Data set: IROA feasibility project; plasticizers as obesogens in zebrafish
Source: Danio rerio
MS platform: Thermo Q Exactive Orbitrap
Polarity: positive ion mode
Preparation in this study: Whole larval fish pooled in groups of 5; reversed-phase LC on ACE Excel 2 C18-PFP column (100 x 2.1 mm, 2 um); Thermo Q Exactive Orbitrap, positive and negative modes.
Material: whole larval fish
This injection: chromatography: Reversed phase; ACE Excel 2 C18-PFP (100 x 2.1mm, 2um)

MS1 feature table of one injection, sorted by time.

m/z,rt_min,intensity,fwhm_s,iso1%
170.032,0.90,2.2e5,4,-
90.091,0.90,1.1e5,1,-
164.994,0.90,5.4e4,28,-
160.518,0.90,4.9e4,2,-
76.076,0.90,4.5e4,1,-
130.086,0.90,4.4e4,3,-
169.013,0.91,1.1e5,3,-
104.070,0.91,2.3e5,3,-
353.089,0.91,1.7e5,5,-
262.102,0.91,1.0e5,2,-
179.004,0.91,6.0e4,2,-
90.092,0.91,1.4e5,1,-
196.072,0.91,1.1e5,6,-
267.117,0.91,8.0e4,1,-
148.039,0.91,5.1e4,293,-
152.947,0.91,4.4e4,16,-
102.535,0.91,4.3e4,9,-
191.102,0.92,3.4e5,3,9
117.085,0.92,2.4e5,2,-
249.107,0.92,9.5e4,2,-
257.147,0.92,6.0e4,4,-
152.585,0.92,5.8e4,3,-
139.067,0.92,4.3e4,4,-
253.127,0.92,6.2e4,2,-
152.022,0.92,5.2e4,3,-
353.593,0.92,4.6e4,5,43
184.072,0.93,9.0e4,3,-
268.112,0.93,5.0e4,1,-
203.102,0.93,9.2e4,2,-
184.094,0.94,2.2e5,3,10
127.072,0.94,9.1e4,2,-
151.097,0.94,6.1e4,3,-
205.118,0.94,5.9e4,3,-
171.028,0.94,6.2e4,2,-
215.016,0.94,5.1e4,2,-
210.060,0.95,8.8e4,3,-
166.026,0.95,8.1e4,2,-
123.594,0.95,4.5e4,3,-
127.050,0.95,6.5e4,3,-
317.081,0.96,1.9e5,3,17
219.097,0.96,2.1e5,3,10
166.102,0.96,1.1e5,3,20
113.038,0.96,1.0e5,3,-
136.543,0.96,5.6e4,3,-
160.036,0.97,1.8e5,2,7
214.081,0.97,5.8e4,2,-
176.012,0.97,5.1e4,4,-
181.049,0.97,1.1e5,3,14
169.541,0.97,7.5e4,3,13
304.099,0.98,4.9e4,3,-
193.989,0.98,6.9e4,181,-
120.077,0.98,6.1e4,78,-
225.132,1.00,6.3e4,3,-
249.108,1.00,2.0e5,3,8
324.059,1.00,8.5e4,3,11
120.065,1.00,6.0e4,3,-
223.987,1.00,5.5e4,330,-
185.030,1.00,4.7e4,2,-
166.084,1.01,9.2e4,2,-
175.107,1.02,1.2e5,3,-
276.118,1.02,1.1e5,3,11
180.990,1.02,9.4e4,330,-
104.045,1.02,4.2e4,97,-
129.102,1.04,1.6e5,2,-
147.112,1.04,1.3e5,2,-
190.986,1.04,2.3e5,2,-
229.974,1.04,2.0e5,2,7
154.002,1.04,2.0e5,2,11
218.981,1.04,1.5e5,2,8
172.976,1.04,1.2e5,2,-
208.996,1.04,1.1e5,2,-
152.055,1.04,1.0e5,2,-
137.023,1.04,9.2e4,3,-
117.102,1.04,8.8e4,2,-
214.002,1.04,8.6e4,2,-
135.029,1.04,8.0e4,2,-
126.017,1.04,6.1e4,2,-
178.993,1.04,5.8e4,2,23
306.997,1.04,5.3e4,2,-
114.007,1.04,4.6e4,2,-
232.012,1.04,4.5e4,2,-
107.504,1.05,6.4e4,2,-
140.005,1.05,4.4e4,2,-
105.002,1.05,4.1e4,3,-
244.129,1.05,8.4e4,3,-
295.095,1.06,1.4e5,2,11
199.063,1.06,1.2e5,2,-
148.060,1.06,1.1e5,3,-
216.072,1.06,9.6e4,2,-
156.076,1.07,1.5e5,2,-
189.023,1.07,1.2e5,2,-
175.071,1.07,5.0e4,2,-
282.038,1.07,4.6e4,2,-
195.620,1.07,4.2e4,3,-
95.060,1.07,4.2e4,2,-
417.148,1.07,4.1e4,1,-
180.076,1.07,1.5e5,2,10
152.082,1.07,1.1e5,2,-
108.536,1.07,7.1e4,4,-
72.081,1.07,3.6e5,1,-
173.164,1.07,1.8e5,2,11
142.525,1.08,3.4e5,3,-
169.049,1.08,2.0e5,2,-
233.049,1.08,1.1e5,2,18
131.017,1.08,9.8e4,3,-
159.517,1.08,9.3e4,3,-
150.512,1.08,8.5e4,2,-
236.043,1.08,6.3e4,2,-
152.547,1.08,5.7e4,2,-
155.034,1.08,5.3e4,2,-
250.129,1.08,5.0e4,2,-
149.028,1.08,4.8e4,3,-
244.557,1.08,4.3e4,1,-
143.027,1.08,4.2e4,3,-
289.023,1.08,2.9e5,3,14
141.054,1.08,2.8e5,3,7
126.066,1.08,1.7e5,2,-
304.994,1.08,1.4e5,3,12
136.526,1.08,1.3e5,2,-
326.074,1.08,9.5e4,1,-
140.023,1.08,9.2e4,2,-
79.520,1.08,8.6e4,2,-
222.096,1.08,7.6e4,2,-
185.064,1.08,7.2e4,3,-
173.044,1.08,5.8e4,2,-
113.060,1.08,5.5e4,3,-
162.533,1.08,4.2e4,2,-
303.986,1.08,4.2e4,2,-
171.025,1.09,1.7e5,3,17
232.030,1.09,8.7e4,2,-
143.542,1.09,4.7e4,3,-
122.586,1.09,4.5e4,3,-
80.050,1.09,4.5e4,5,-
431.114,1.09,8.9e4,2,21
153.528,1.09,6.4e4,3,-
322.148,1.09,4.2e4,1,-
243.027,1.09,6.2e4,2,-
244.165,1.09,5.6e4,2,-
119.084,1.10,1.8e5,2,-
245.112,1.10,1.2e5,2,18
202.039,1.10,6.6e4,2,-
277.101,1.10,4.8e4,2,-
123.103,1.10,4.5e4,2,-
158.105,1.10,4.6e4,3,-
285.084,1.11,1.5e5,2,-
290.182,1.11,1.1e5,2,-
226.091,1.11,4.7e4,2,-
145.594,1.12,1.1e5,2,-
217.118,1.12,8.5e4,2,-
159.076,1.12,8.7e4,2,-
97.534,1.13,5.5e4,16,-
255.096,1.13,2.3e5,2,11
123.055,1.13,7.5e4,2,-
167.110,1.14,7.3e4,2,32
74.097,1.14,1.1e5,3,-
177.040,1.14,1.3e5,3,9
146.520,1.14,6.1e4,2,-
131.034,1.14,5.7e4,2,-
151.084,1.14,5.6e4,2,-
325.043,1.14,4.7e4,2,-
129.102,1.15,3.2e5,2,7
130.590,1.15,1.4e5,2,-
176.128,1.15,6.6e4,2,-
255.145,1.15,6.8e4,2,-
121.096,1.16,9.6e4,2,-
434.118,1.16,6.5e4,4,-
123.103,1.16,5.7e4,2,-
205.118,1.16,2.2e5,3,10
173.092,1.16,1.7e5,2,7
260.171,1.16,1.4e5,2,10
268.113,1.16,7.2e4,2,-
175.107,1.16,5.5e4,3,-
176.103,1.16,4.2e4,2,-
159.113,1.17,1.2e5,3,-
130.602,1.17,4.7e4,2,-
118.123,1.17,4.5e4,3,-
172.116,1.17,1.4e5,2,28
244.129,1.17,8.6e4,3,-
203.114,1.18,7.0e4,3,-
104.022,1.18,5.3e4,2,-
201.620,1.18,4.8e4,2,-
219.018,1.18,4.8e4,3,-
115.530,1.18,1.1e5,3,-
110.013,1.18,4.3e4,2,-
128.023,1.19,2.5e5,3,-
106.023,1.19,2.1e5,3,-
130.526,1.19,1.7e5,3,-
152.002,1.19,1.6e5,3,-
128.986,1.19,1.3e5,3,-
165.007,1.19,1.1e5,3,10
112.526,1.19,8.8e4,3,-
92.026,1.19,5.4e4,3,-
131.974,1.19,4.7e4,43,-
188.022,1.19,3.0e5,3,-
170.012,1.19,2.6e5,3,-
135.003,1.19,1.6e5,3,-
94.515,1.19,1.5e5,3,-
146.997,1.19,1.2e5,3,-
110.975,1.19,1.0e5,3,-
190.964,1.19,1.0e5,3,-
